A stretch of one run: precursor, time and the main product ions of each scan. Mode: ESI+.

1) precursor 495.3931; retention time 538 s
Product m/z    height %
=============================
98.9856        100.0
436.3709       22.8
457.3419       20.5
267.1697       15.4
284.8261       12.7
284.8078       10.6
265.2808       9.1
113.0574       8.4
475.4026       8.4
125.1367       8.1
99.1201        7.3
116.9930       7.3
435.3645       6.6
93.0689        6.3
196.0084       6.3
492.4686       6.3
121.0136       6.1
220.2094       6.1
307.1867       6.1
417.9589       5.6
187.0312       5.1
284.0821       4.8

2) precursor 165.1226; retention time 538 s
Product m/z    height %
=============================
124.0887       100.0
125.0733       13.4
147.0938       11.3
148.0481       10.9
106.0713       9.6
116.9800       8.8

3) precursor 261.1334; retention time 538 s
Product m/z    height %
=============================
261.1322       100.0
206.1226       8.2
217.8783       8.0
125.0851       7.4
161.1381       7.4
244.1642       6.9
161.0538       6.3
205.1061       6.0

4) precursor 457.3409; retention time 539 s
Product m/z    height %
=============================
457.3455       100.0
124.0917       5.5
455.2121       5.0
455.3019       5.0
306.0949       4.7
194.1289       3.9
335.1364       3.8
440.3952       3.8
289.1554       3.6
441.3189       3.6
90.8864        3.5
139.0017       2.7
223.1206       2.7
133.1048       2.5
291.0950       2.5
454.3397       2.5

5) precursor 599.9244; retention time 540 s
Product m/z    height %
=============================
255.2325       100.0
597.4464       67.0
166.0960       60.6
200.1231       57.5
228.2092       54.2
169.0379       51.1
256.2400       47.9
87.0457        43.6
325.1895       42.6
179.0131       41.5
227.2036       40.4
168.0386       37.2
124.0879       30.9
192.9063       29.8
198.9144       29.8
111.1186       28.7
233.1776       27.7
352.7798       27.7
538.4680       27.7
349.2931       26.6
558.0040       26.6
597.3909       25.5

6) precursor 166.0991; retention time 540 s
Product m/z    height %
=============================
124.0887       100.0
166.0984       99.1
84.0455        5.9
137.1095       3.7
83.0631        3.5
124.0548       3.4
148.0888       3.0
149.0785       2.8
123.0759       2.5
120.0848       2.3

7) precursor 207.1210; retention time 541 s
Product m/z    height %
=============================
207.1248       100.0
165.1156       69.5
148.0893       38.5
166.1107       38.2
124.0893       32.3
150.0655       8.9
146.0983       8.3
83.0876        7.7
163.1013       7.7
149.0892       4.9

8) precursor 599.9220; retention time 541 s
Product m/z    height %
=============================
255.2310       100.0
597.4315       87.7
558.2742       80.0
165.1660       70.8
115.0863       69.2
597.4689       60.0
233.1853       53.9
166.0978       52.3
204.1338       52.3
167.0952       47.7
170.1022       46.1
284.8153       44.6
275.1133       43.1
371.0659       43.1
565.4572       43.1
591.3569       43.1
179.9971       41.5
131.0114       40.0
133.0874       38.5
268.0836       36.9
457.3254       36.9
165.1053       35.4

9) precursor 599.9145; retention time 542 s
Product m/z    height %
=============================
166.0998       100.0
168.0449       55.3
255.2269       48.8
289.2103       36.6
227.1958       34.2
377.2169       30.1
124.0889       28.5
596.3896       27.6
178.1040       26.8
87.0447        26.0
215.1444       26.0
163.0971       25.2
174.0856       25.2
424.8214       25.2
327.3493       23.6
589.5461       23.6
598.3123       23.6
187.1275       22.8
503.4794       22.8
367.2345       21.9
179.0560       20.3
283.2665       20.3

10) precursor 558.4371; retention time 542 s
Product m/z    height %
=============================
124.0878       100.0
515.3118       14.2
472.8990       10.7
89.0612        10.1
235.1734       10.1
260.1650       10.1
123.0935       9.8
125.0906       9.5
307.2625       9.1
126.0632       8.8
185.1355       8.8
183.0615       8.5
291.2112       8.2
313.0320       8.2
417.3058       8.2
184.8830       7.9
190.8991       7.6
234.9610       7.6
284.8156       7.6
437.3611       7.6
435.3686       7.3
555.4214       7.3

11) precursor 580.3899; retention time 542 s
Product m/z    height %
=============================
580.3864       100.0
255.2342       13.5
117.0924       11.3
324.2939       9.7
133.0857       7.8
233.1754       7.8
256.2457       7.2
81.0347        6.1
577.9161       5.8
96.0948        5.4
342.3212       5.4
175.1308       5.3
564.2866       5.3
514.3712       5.2
280.2595       5.1
286.8032       5.1
487.3370       5.1
166.1137       4.9
147.0734       4.6
578.3932       4.6
102.0974       4.5
123.0515       4.5

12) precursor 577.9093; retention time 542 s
Product m/z    height %
=============================
575.4174       100.0
117.0911       96.4
282.2824       93.8
291.2173       64.3
575.4559       62.5
283.2741       61.6
175.1357       58.9
575.3726       58.9
108.0889       57.1
576.3733       55.4
81.0331        41.1
324.2918       41.1
221.1354       34.8
563.3738       33.9
186.1042       33.0
98.9871        32.2
115.0735       32.2
215.1388       30.3
360.2502       30.3
548.3276       30.3
135.0960       29.5
176.1328       26.8

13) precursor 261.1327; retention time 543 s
Product m/z    height %
=============================
261.1319       100.0
123.0839       8.2
160.9673       6.6
228.8604       5.9
176.0720       5.4
188.0675       5.2
259.1239       4.5
229.1322       4.2
175.0619       3.8
200.1936       3.8

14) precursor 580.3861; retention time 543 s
Product m/z    height %
=============================
580.3890       100.0
98.9868        10.3
227.2058       10.2
282.2835       8.6
578.4099       8.1
81.0359        7.5
186.1251       7.0
281.2970       7.0
283.2757       5.5
324.2883       5.4
117.0944       5.2
211.0456       4.9
577.3645       4.9
389.2615       4.8
561.4923       4.6
228.1993       4.3
280.2612       4.1
563.5455       4.1
310.3086       3.8
228.8845       3.6
365.2641       3.6
255.2384       3.4

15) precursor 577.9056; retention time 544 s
Product m/z    height %
=============================
575.4103       100.0
282.2791       77.7
324.2911       61.1
175.1328       52.9
273.1866       45.8
117.0939       33.8
233.1775       32.5
204.1344       29.9
204.1563       28.7
352.2475       25.5
193.1896       23.6
244.1701       22.9
89.0635        22.3
97.1075        22.3
280.2652       22.3
296.2575       22.3
371.2404       21.7
360.2489       19.8
389.2551       19.1
331.7363       18.5
147.0528       17.8
289.2107       17.8

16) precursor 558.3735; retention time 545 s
Product m/z    height %
=============================
124.0881       100.0
558.3776       68.4
125.0871       18.2
126.0613       14.3
123.0921       11.2
353.0681       11.2
309.0430       10.9
130.0605       10.6
556.6807       9.7
111.0790       9.4
167.0622       9.1
377.2542       9.1
179.0023       8.8
223.1623       8.5
503.3529       7.9
556.4224       7.9
345.7588       7.6
248.1025       7.3
284.8166       7.3
541.4670       7.3
447.2500       7.0
503.3134       7.0

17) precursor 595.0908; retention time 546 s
Product m/z    height %
=============================
117.0927       100.0
310.3110       38.1
175.1331       36.6
81.0334        23.5
593.3749       16.1
403.1512       14.6
430.1902       11.6
108.0883       11.0
235.1435       11.0
309.3313       10.7
118.0925       9.5
384.7430       9.5
579.4365       9.5
87.0460        9.2
168.8974       8.9
187.1313       8.9
311.3167       8.6
205.1225       8.3
176.1342       8.0
190.9091       8.0
200.1416       8.0
433.3076       7.7

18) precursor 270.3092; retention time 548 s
Product m/z    height %
=============================
81.0714        100.0
148.0900       61.4
230.1376       61.4
99.1178        59.1
211.1207       59.1
136.0596       52.3
189.1079       45.5

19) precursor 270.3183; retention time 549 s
Product m/z    height %
=============================
270.3181       100.0
151.0032       6.6
80.9510        5.7
235.2069       5.7
184.0786       5.2
226.1156       5.2
230.1429       5.0
229.0991       4.3

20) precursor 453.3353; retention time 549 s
Product m/z    height %
=============================
453.3391       100.0
187.0379       49.7
98.9871        20.9
284.8102       16.3
295.7625       11.4
287.2523       11.0
126.0672       8.6
213.2141       7.7
285.8054       7.7
201.1722       7.4
283.0847       7.4
188.1429       7.1
451.4204       7.1
140.0734       6.1
287.8057       5.8
286.8145       4.9

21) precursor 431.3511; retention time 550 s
Product m/z    height %
=============================
98.9852        100.0
431.3545       75.1
167.0717       28.8
429.2824       17.2
207.1012       14.4
175.0836       10.1
429.3115       9.2
116.9983       8.1
111.1234       7.1
277.1795       6.7
286.8312       6.0
131.0812       5.8
171.1208       5.6
267.1817       5.6
374.2828       5.4
218.0237       5.1
177.1086       4.7
147.0836       4.5
203.1012       4.5
219.1362       4.5
404.3576       4.3
100.8586       4.1

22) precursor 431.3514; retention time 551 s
Product m/z    height %
=============================
98.9867        100.0
431.3560       79.4
167.0706       26.6
95.0856        13.3
116.9972       10.9
429.2854       10.3
80.9733        9.0
203.1101       8.8
152.0888       7.9
80.9473        7.7
176.9452       6.6
151.0813       6.2
336.0295       6.0
194.0861       5.8
249.1533       5.8
217.1273       5.4
261.1862       5.4
301.3076       5.4
347.2515       5.4
291.2837       5.1
157.0967       4.9
163.0718       4.9

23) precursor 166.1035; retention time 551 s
Product m/z    height %
=============================
124.0884       100.0
83.0632        5.7
125.0898       4.6
84.0491        3.2
148.0864       3.1
147.1243       2.8
123.9828       2.6
96.0450        2.4
107.0645       2.4

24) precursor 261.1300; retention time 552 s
Product m/z    height %
=============================
261.1303       100.0
218.0987       5.9
163.1105       5.7
219.1123       3.8
155.0647       3.6

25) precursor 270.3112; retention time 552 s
Product m/z    height %
=============================
148.0881       100.0
167.1799       100.0
196.1132       100.0
223.9885       80.0
80.9481        77.1
161.1067       77.1
156.0101       71.4
187.1217       71.4
138.0786       48.6

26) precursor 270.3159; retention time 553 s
Product m/z    height %
=============================
270.3174       100.0
230.1416       7.7
164.1184       5.3
134.0223       5.1
268.1352       4.4
101.0741       3.9
183.0611       3.9
229.1416       2.6

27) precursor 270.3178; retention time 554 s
Product m/z    height %
=============================
270.3164       100.0
85.1035        7.0
148.0975       5.6
156.0155       5.0
231.1335       3.9
86.0964        3.4
207.9448       2.7
160.9667       2.3
101.0743       2.2
252.2369       2.2
93.1024        2.1
185.1111       2.1
225.1163       2.1
229.1307       2.0

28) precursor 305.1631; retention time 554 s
Product m/z    height %
=============================
203.1105       100.0
155.9696       91.7
80.9511        72.2
212.2389       72.2
265.1176       69.4
80.0520        63.9
241.9908       63.9
275.1057       63.9
127.0445       58.3
247.0626       58.3

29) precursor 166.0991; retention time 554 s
Product m/z    height %
=============================
166.0989       100.0
124.0882       52.8
125.0721       6.5
125.0919       2.6
83.0622        2.2
106.0770       1.5
121.0909       1.5
123.0912       1.4
149.0228       1.3
148.1169       1.1

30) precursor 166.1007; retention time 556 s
Product m/z    height %
=============================
166.0990       100.0
124.0884       40.5
148.0902       4.4
125.0862       3.8
126.0982       1.6
152.0089       1.4
80.0499        1.3
85.0446        1.2
84.0475        1.1
137.0994       1.0
126.0656       0.8

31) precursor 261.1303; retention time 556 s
Product m/z    height %
=============================
261.1323       100.0
109.0295       6.1
136.0541       5.5
96.1295        5.1
137.0219       5.1
175.0610       5.1
175.1217       4.3
178.9776       4.3
204.0763       4.1
189.1175       3.5
189.0815       3.3

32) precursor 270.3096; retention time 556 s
Product m/z    height %
=============================
160.0906       100.0
85.1031        84.3
86.1071        74.5
119.0681       66.7
227.2558       58.8
147.0132       51.0
166.1360       51.0
230.1426       51.0
226.2505       47.0

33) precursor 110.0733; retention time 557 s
Product m/z    height %
=============================
110.0744       100.0
99.5133        7.2

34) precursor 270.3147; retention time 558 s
Product m/z    height %
=============================
270.3171       100.0
85.1009        6.7
191.1463       4.9
230.1329       4.6
186.1577       3.5
268.2575       3.4
156.0097       3.3
147.0730       3.0
211.0446       3.0
82.9415        2.8
104.0710       2.3

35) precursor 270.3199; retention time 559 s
Product m/z    height %
=============================
113.1358       100.0
230.1048       70.0
134.9962       65.0
268.2569       55.0
231.1514       52.5
240.1024       52.5
229.1457       45.0

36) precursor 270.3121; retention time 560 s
Product m/z    height %
=============================
114.1351       100.0
254.1400       84.4
176.1471       81.2
85.1023        78.1
168.0845       78.1
211.0771       71.8
229.1506       71.8
254.2439       65.6
148.0941       53.1

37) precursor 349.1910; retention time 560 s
Product m/z    height %
=============================
347.1746       100.0
213.0499       37.7
295.2319       34.8
347.2841       34.8
188.0539       33.4
227.2069       33.4
182.0755       31.9
190.9079       30.4
306.2788       29.0
323.9574       29.0
293.1747       27.5
283.9795       26.1
192.8994       24.6
209.8400       23.2

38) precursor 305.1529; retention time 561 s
Product m/z    height %
=============================
305.1570       100.0
80.0515        12.8
303.1392       10.6
246.0962       8.3
212.2004       6.4
213.2379       6.4
289.1292       5.7
223.1246       5.3
193.0798       4.9
246.0156       4.9
165.1037       4.7
303.1690       4.7
87.9794        4.0
139.0780       4.0
204.0538       4.0
246.1415       3.8

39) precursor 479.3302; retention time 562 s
Product m/z    height %
=============================
479.3267       100.0
98.9865        78.0
267.1766       20.3
435.3523       16.5
124.9394       12.0
259.1066       11.7
123.0104       11.3
107.9676       10.0
85.0271        9.6
477.3044       9.6
227.1987       9.3
419.1693       9.3
116.9956       8.9
165.0944       8.2
268.1677       8.2
477.1459       7.9
434.0258       7.6
285.8065       7.2
433.3800       7.2
133.0877       6.9
226.2104       6.9
431.3523       6.5

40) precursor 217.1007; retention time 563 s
Product m/z    height %
=============================
173.9914       100.0
146.0528       91.2
174.0676       85.3
181.1554       79.4
143.0740       76.5
93.0477        70.6
175.1137       61.8

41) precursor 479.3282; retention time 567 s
Product m/z    height %
=============================
98.9855        100.0
479.3257       77.1
311.1344       18.8
116.9986       16.1
267.1720       13.9
435.3939       12.6
178.0672       9.3
459.2817       9.3
435.3587       8.2
256.2850       7.6
175.0896       7.4
477.2828       7.4
124.9347       6.8
308.8040       6.8
199.1817       6.3
309.1239       6.3
158.9639       5.7
177.1146       5.7
351.2126       5.7
433.1848       5.7
269.1414       5.5
377.3297       5.5

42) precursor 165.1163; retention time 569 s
Product m/z    height %
=============================
124.0879       100.0
165.1151       67.5
125.0731       16.6
83.0630        11.1
148.0869       6.0
84.0464        5.4
123.0954       5.4
107.0543       4.6
121.0775       3.6
123.1142       3.6
82.0679        3.3
137.0828       3.2
107.0718       3.1
125.0939       3.1
137.1076       2.9

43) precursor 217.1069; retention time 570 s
Product m/z    height %
=============================
217.1059       100.0
159.0892       9.4
215.1445       7.4
175.1252       7.1
163.0950       6.3
147.0730       5.4
190.0686       5.1

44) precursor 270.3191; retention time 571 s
Product m/z    height %
=============================
270.3152       100.0
230.1398       8.0
109.8706       5.5
231.1299       5.2
148.0886       3.6
98.0192        3.4
156.0062       3.3
193.0622       3.3
250.9514       3.2
207.9365       3.1
268.2231       3.1
82.9476        2.8
229.1165       2.7
85.1010        2.6
219.0144       2.6
227.1289       2.6
210.1062       2.2

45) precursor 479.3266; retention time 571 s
Product m/z    height %
=============================
479.3200       100.0
98.9849        42.3
124.9451       14.8
326.3467       11.9
152.0102       11.1
477.3397       11.1
82.9483        10.8
254.0500       9.7
142.9387       8.8
363.1779       8.8
199.9645       8.2
251.1540       8.2
283.1785       8.2
172.0956       8.0
394.2034       8.0
254.9916       7.7
312.1643       7.1
354.3783       7.1
169.0340       6.5
377.2256       6.5
262.9532       6.2
119.0493       6.0

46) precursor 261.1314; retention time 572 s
Product m/z    height %
=============================
261.1322       100.0
90.9773        3.9
104.0106       3.8
177.1115       3.8
247.0953       3.6
192.9046       3.4
132.0654       3.3
166.1836       3.1
136.0868       2.0

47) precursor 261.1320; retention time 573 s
Product m/z    height %
=============================
261.1322       100.0
90.9798        11.4
192.0831       4.7
219.1279       4.4
151.0948       3.8
136.0876       3.6
161.1118       3.3
175.1274       3.0
159.1037       2.7
150.0919       2.6
202.1032       2.6

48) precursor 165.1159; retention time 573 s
Product m/z    height %
=============================
124.0882       100.0
165.1130       73.8
125.0719       24.8
148.0877       9.7
83.0625        6.6
82.0666        6.4
125.0968       5.2
148.0512       4.2
124.0243       3.8
81.0403        3.0
126.1016       2.8
123.0930       2.2
149.0720       2.1

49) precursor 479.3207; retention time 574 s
Product m/z    height %
=============================
479.3223       100.0
98.9860        33.3
124.9378       18.3
311.1371       10.3
410.2985       10.3
121.0143       7.7
148.0476       7.0
183.1398       7.0
324.8707       6.8
226.9513       6.6
264.1887       5.2
342.7806       4.7
420.2384       4.4
467.3495       4.4
475.8432       4.4
148.9778       4.2
227.2189       4.2
239.0908       4.0
465.3725       4.0
476.3100       4.0
418.3020       3.7

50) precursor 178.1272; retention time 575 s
Product m/z    height %
=============================
178.1232       100.0
119.0527       13.4
96.0727        9.9
135.0366       9.8
137.0715       5.2
149.0723       4.8
159.0924       4.8
109.0769       4.0
176.1114       3.8
102.8727       3.4
118.0682       3.3
149.1222       3.1

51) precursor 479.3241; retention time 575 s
Product m/z    height %
=============================
479.3244       100.0
98.9863        47.7
312.1429       12.9
244.9972       9.9
116.9945       9.6
255.2467       9.4
425.2533       9.4
311.1305       8.0
239.1426       7.5
87.0469        7.2
270.3151       7.0
340.3248       7.0
177.1100       6.7
221.0896       6.7
240.9626       6.7
260.8549       6.7
295.0822       6.7
409.3273       6.7
431.3445       6.7
477.2029       6.7
197.0397       6.4
325.1208       6.2

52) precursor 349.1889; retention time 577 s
Product m/z    height %
=============================
349.1847       100.0
347.2076       11.4
152.0065       5.6
347.2693       4.6
287.0597       4.4
260.0450       4.1
291.1490       3.5
299.1512       3.5
212.0475       3.3
204.9298       3.1
224.0823       3.1

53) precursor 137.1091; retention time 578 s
Product m/z    height %
=============================
137.1096       100.0
136.0871       31.5
136.1189       7.3
137.0481       6.6
136.0575       6.0

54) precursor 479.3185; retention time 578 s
Product m/z    height %
=============================
311.1322       100.0
98.9843        51.6
168.0354       38.5
350.9312       34.1
424.0827       34.1
310.1325       30.8
477.4467       29.7
284.1256       27.5
419.2820       26.4
263.8293       25.3
422.1392       25.3
361.2371       23.1
242.8929       22.0
256.2627       22.0
344.2291       22.0
387.2395       22.0
359.1500       20.9
279.0807       19.8
363.2184       19.8
402.3849       18.7
331.8064       17.6
347.7711       17.6

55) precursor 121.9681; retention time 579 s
Product m/z    height %
=============================
121.9672       100.0
105.0733       20.7

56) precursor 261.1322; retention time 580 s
Product m/z    height %
=============================
261.1309       100.0
90.9806        25.4
80.9532        6.0
91.9795        4.7
191.1325       4.7
139.0913       4.3
126.0226       3.2
163.1245       3.2
203.0999       3.0

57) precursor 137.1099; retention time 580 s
Product m/z    height %
=============================
137.1092       100.0
110.0518       10.4
96.0677        10.0
120.0846       10.0

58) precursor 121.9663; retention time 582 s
Product m/z    height %
=============================
121.9678       100.0
120.0838       30.8
83.0650        16.8

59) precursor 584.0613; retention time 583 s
Product m/z    height %
=============================
584.0614       100.0
582.3707       85.0
575.5699       39.0
90.9776        34.0
206.1348       34.0
417.1228       33.0
209.0166       32.0
581.3613       32.0
416.0576       31.0
580.6134       30.0
168.0407       29.0
291.2107       29.0
462.3795       29.0
523.2931       29.0
80.9484        28.0
449.0073       28.0
179.0791       27.0
242.8104       27.0
581.2664       27.0
573.3953       26.0
414.8895       25.0
89.0603        24.0

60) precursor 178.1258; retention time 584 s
Product m/z    height %
=============================
178.1254       100.0
119.0536       7.9
121.0702       7.0
136.0963       6.8
161.1058       5.9
106.0659       4.8
160.1140       4.1
135.0687       3.7
137.0778       3.7

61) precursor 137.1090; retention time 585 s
Product m/z    height %
=============================
137.1074       100.0
109.0763       9.7
110.0730       9.7
96.0805        7.2
122.0849       4.6

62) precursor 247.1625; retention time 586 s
Product m/z    height %
=============================
124.0887       100.0
80.9495        21.4
189.1124       10.0
148.0896       9.5
125.0930       7.2
145.9404       6.5
149.1010       5.1
162.1079       3.9
124.0553       3.5
166.1083       3.4
165.1100       3.3
206.1438       2.7
107.0604       2.5
187.1208       2.4
206.0835       2.2

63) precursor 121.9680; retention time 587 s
Product m/z    height %
=============================
106.0653       100.0
95.0600        73.3

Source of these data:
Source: Homo sapiens
Acquired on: maXis impact HD
Sample: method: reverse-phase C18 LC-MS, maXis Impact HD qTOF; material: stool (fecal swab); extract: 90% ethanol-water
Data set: American Gut Phase 1 - Metabolomics
Tags: human, stool, fecal, metabolome
